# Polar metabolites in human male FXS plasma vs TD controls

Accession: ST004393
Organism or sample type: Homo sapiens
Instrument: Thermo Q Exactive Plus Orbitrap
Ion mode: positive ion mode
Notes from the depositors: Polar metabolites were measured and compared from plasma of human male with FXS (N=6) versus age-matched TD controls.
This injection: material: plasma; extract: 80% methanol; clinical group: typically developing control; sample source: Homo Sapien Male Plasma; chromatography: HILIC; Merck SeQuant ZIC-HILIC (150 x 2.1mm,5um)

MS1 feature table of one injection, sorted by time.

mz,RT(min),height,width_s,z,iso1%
156.042,10.50,3.0e5,48,-,-
118.091,10.50,9.3e4,16,-,-
134.118,10.52,1.5e5,26,-,-
172.097,10.52,6.0e4,10,-,-
155.154,10.52,5.8e4,10,-,-
172.108,10.55,6.9e4,10,-,-
298.197,10.57,8.8e4,45,-,-
140.068,10.57,6.6e4,12,-,-
160.181,10.57,5.1e4,14,-,-
220.925,10.60,1.3e5,59,-,-
222.112,10.60,8.5e4,13,-,-
119.060,10.60,5.1e4,13,-,-
203.006,10.62,9.0e4,55,-,-
198.123,10.62,6.6e4,117,-,-
127.087,10.64,5.5e5,17,-,-
759.937,10.64,1.3e5,10,-,-
165.113,10.64,6.7e4,58,-,-
282.202,10.64,6.2e4,7,-,-
140.070,10.67,6.7e4,19,-,-
312.212,10.67,6.2e4,14,-,-
136.087,10.69,8.2e4,46,-,-
166.134,10.69,6.3e4,32,-,-
158.129,10.72,2.6e5,25,-,-
191.081,10.74,7.5e4,85,-,-
218.129,10.74,6.7e4,10,-,-
192.113,10.77,1.6e5,69,-,-
164.092,10.77,6.8e4,22,-,-
163.086,10.77,6.3e4,108,-,-
159.076,10.79,7.1e4,137,-,-
194.093,10.79,5.6e4,25,-,-
180.138,10.79,4.4e4,13,-,-
142.938,10.81,2.2e5,19,-,-
284.196,10.81,1.5e5,20,-,-
244.023,10.81,7.8e4,14,-,-
119.085,10.81,7.3e4,16,-,-
310.114,10.81,4.9e4,13,-,-
222.116,10.84,1.1e5,16,-,-
180.087,10.84,7.6e4,38,-,-
166.014,10.84,6.3e4,9,-,-
218.974,10.86,1.2e5,19,-,-
351.103,10.86,7.3e4,9,-,-
212.084,10.86,5.2e4,7,-,-
220.915,10.89,8.8e4,10,-,-
365.105,10.89,6.0e4,9,-,-
204.123,10.89,5.8e4,9,-,-
229.118,10.89,5.3e4,16,-,-
212.105,10.89,5.2e4,10,-,-
143.118,10.89,4.9e4,12,-,-
165.102,10.91,3.4e5,128,-,-
194.085,10.91,3.3e5,52,-,-
202.997,10.91,1.4e5,17,-,-
118.091,10.91,1.0e5,14,-,-
262.887,10.91,9.4e4,13,-,-
210.124,10.91,7.3e4,40,-,-
142.086,10.91,6.3e4,7,-,-
187.144,10.91,5.7e4,13,-,-
112.095,10.91,5.3e4,16,-,-
186.196,10.93,7.5e4,117,-,-
140.070,10.93,6.1e4,13,-,-
209.092,10.93,5.8e4,16,-,-
781.076,10.96,1.6e5,10,-,-
315.079,10.96,1.3e5,16,-,-
119.085,10.96,7.5e4,55,-,-
230.140,10.96,6.4e4,27,-,-
164.920,10.98,9.3e4,26,-,-
170.092,10.98,5.8e4,19,-,-
175.086,10.98,5.4e4,29,-,-
204.087,10.98,5.0e4,10,-,-
72.045,10.98,4.4e4,10,-,-
316.190,11.01,8.8e4,12,-,-
105.106,11.03,6.2e4,6,-,-
120.091,11.03,6.2e4,71,-,-
168.065,11.03,4.5e4,9,-,-
173.128,11.03,4.2e4,13,-,-
256.030,11.05,6.3e4,12,-,-
297.056,11.05,5.4e4,10,-,-
173.092,11.05,5.0e4,14,-,-
120.066,11.08,5.7e4,25,-,-
122.006,11.08,5.3e4,17,-,-
73.077,11.10,1.6e5,48,-,-
236.998,11.10,8.5e4,36,-,-
126.091,11.10,6.8e4,26,-,-
180.102,11.10,5.1e4,19,-,-
174.102,11.10,5.1e4,23,-,-
180.138,11.10,4.3e4,7,-,-
164.128,11.13,9.1e4,33,-,-
657.234,11.13,6.2e4,33,-,-
127.087,11.15,5.5e5,25,-,-
148.116,11.17,5.3e4,10,-,-
124.041,11.20,1.7e5,35,-,-
203.006,11.20,1.0e5,255,-,-
166.064,11.20,7.6e4,82,-,-
274.092,11.22,9.5e4,39,-,-
166.134,11.22,5.2e4,16,-,-
114.128,11.25,5.9e4,13,-,-
142.106,11.25,4.4e4,20,-,-
126.103,11.27,5.4e5,22,-,-
118.090,11.27,7.1e4,9,-,-
127.087,11.29,5.5e5,17,1,10
218.984,11.29,8.8e4,84,-,-
